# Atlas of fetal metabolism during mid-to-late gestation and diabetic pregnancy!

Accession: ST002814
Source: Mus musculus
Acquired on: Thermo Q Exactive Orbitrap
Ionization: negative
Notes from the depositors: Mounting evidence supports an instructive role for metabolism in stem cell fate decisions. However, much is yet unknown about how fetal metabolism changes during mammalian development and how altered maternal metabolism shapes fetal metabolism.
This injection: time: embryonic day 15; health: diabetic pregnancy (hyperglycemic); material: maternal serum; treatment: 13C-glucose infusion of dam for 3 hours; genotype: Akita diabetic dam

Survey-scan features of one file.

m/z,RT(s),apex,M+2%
224.9145,951,8.3e4,-
520.8067,951,4.1e4,-
320.8894,951,3.1e4,-
393.9549,951,1.4e4,-
128.0701,951,1.1e4,-
376.8589,954,8.4e4,-
276.9002,954,3.6e4,-
272.0177,954,3.6e4,-
156.9504,954,1.8e4,-
206.9099,954,1.8e4,-
254.9301,954,1.7e4,-
312.8820,954,1.6e4,-
386.8457,954,1.6e4,-
118.0074,954,1.4e4,-
389.8481,954,1.3e4,-
246.9027,954,1.3e4,-
204.9119,958,2.2e5,-
312.0099,958,7.9e4,-
323.8728,958,3.7e4,-
460.8404,958,3.7e4,-
260.9222,958,3.4e4,-
316.8917,958,3.3e4,-
288.8945,958,3.2e4,-
290.8869,958,2.4e4,-
365.8638,958,2.4e4,-
355.8767,958,2.1e4,-
542.7885,958,1.8e4,-
384.8412,958,1.7e4,-
359.8658,958,1.6e4,-
386.8607,958,1.6e4,-
326.8501,958,1.3e4,-
526.8135,958,1.3e4,-
401.8551,958,1.2e4,-
362.8614,958,1.2e4,-
138.9812,958,1.1e4,-
134.0456,958,1.0e4,-
244.9046,961,1.8e5,-
310.8763,961,1.6e5,-
264.9073,961,6.7e4,-
234.9436,961,5.8e4,-
300.9154,961,5.7e4,-
377.9813,961,5.1e4,-
448.8350,961,4.7e4,-
426.8535,961,4.2e4,-
342.8715,961,4.1e4,-
482.8225,961,4.0e4,-
343.8686,961,3.7e4,-
418.8462,961,2.8e4,-
94.9688,961,2.5e4,-
385.8599,961,2.3e4,-
373.8515,961,1.5e4,-
505.9886,961,1.4e4,-
570.7741,961,1.2e4,-
486.8195,961,1.2e4,-
464.8090,961,1.2e4,-
350.8686,965,1.3e5,-
421.8482,965,6.6e4,-
370.8709,965,5.0e4,-
368.8662,965,4.8e4,-
388.8631,965,4.6e4,-
330.8789,965,4.4e4,-
335.8807,965,4.4e4,-
434.8534,965,3.9e4,-
417.9739,965,2.8e4,-
454.8358,965,2.4e4,-
589.9086,965,1.8e4,-
483.9447,965,1.7e4,-
178.9614,965,1.4e4,-
373.8833,968,1.3e5,-
438.8632,968,8.0e4,-
366.8843,968,7.2e4,-
417.8597,968,6.8e4,-
384.8742,968,6.6e4,-
436.8427,968,5.2e4,-
522.8034,968,4.6e4,-
406.8684,968,4.3e4,-
478.8552,968,4.1e4,-
353.8870,968,3.5e4,-
432.8565,968,3.5e4,-
182.9779,968,3.2e4,-
566.8033,968,2.2e4,-
182.9348,972,1.2e5,-
538.8186,972,6.3e4,-
399.8685,972,6.0e4,-
101.9793,972,3.0e4,-
249.1485,972,2.2e4,-
588.7884,972,1.9e4,-
461.8356,972,1.8e4,-
579.8072,975,4.4e5,-
559.8115,975,4.3e5,-
632.7885,975,2.5e5,-
526.8254,975,1.5e5,-
908.7027,975,1.3e5,-
560.3130,975,7.2e4,-
558.8140,975,6.3e4,-
452.8505,975,5.6e4,-
138.0180,975,5.6e4,-
91.6370,975,3.5e4,-
184.9513,975,3.2e4,-
674.7933,975,3.1e4,-
